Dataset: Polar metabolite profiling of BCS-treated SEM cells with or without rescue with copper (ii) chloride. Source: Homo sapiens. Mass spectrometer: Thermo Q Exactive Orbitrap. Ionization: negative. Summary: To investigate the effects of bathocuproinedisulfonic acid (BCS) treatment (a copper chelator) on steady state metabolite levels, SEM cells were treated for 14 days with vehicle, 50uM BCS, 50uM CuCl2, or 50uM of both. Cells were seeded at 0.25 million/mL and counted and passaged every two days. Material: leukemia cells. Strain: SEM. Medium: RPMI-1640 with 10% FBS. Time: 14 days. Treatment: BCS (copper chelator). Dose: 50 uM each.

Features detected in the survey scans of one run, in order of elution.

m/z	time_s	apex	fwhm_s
435.107	555	1.3e5	10
405.030	555	1.2e5	9
165.047	555	1.1e5	7
492.056	555	1.1e5	9
155.071	555	1.1e5	21
295.067	556	2.2e5	29
271.987	556	1.0e5	13
114.020	557	4.5e5	18
144.030	557	1.3e5	46
291.072	558	1.4e5	16
113.036	558	9.6e5	12
285.082	558	3.2e5	7
453.101	558	2.8e5	9
341.109	558	2.7e5	12
563.950	558	1.4e5	17
257.030	559	1.6e6	26
153.028	559	3.5e5	12
333.084	559	2.6e5	11
229.047	559	2.1e5	12
203.020	559	1.5e5	34
99.045	559	1.3e5	13
111.045	559	1.1e5	10
413.112	559	1.0e5	13
195.030	561	2.2e5	36
467.067	561	1.9e5	13
345.058	562	2.7e5	21
154.947	562	1.6e5	21
258.921	562	1.4e5	13
90.971	562	1.1e5	21
322.058	562	1.1e5	19
145.051	564	2.8e5	71
166.015	564	1.3e5	64
324.094	564	1.2e5	10
72.993	564	1.2e5	15
219.051	565	3.6e5	13
198.954	565	1.4e5	27
170.046	565	1.1e5	7
231.062	567	2.2e5	17
335.042	567	5.2e5	13
169.014	567	3.9e5	13
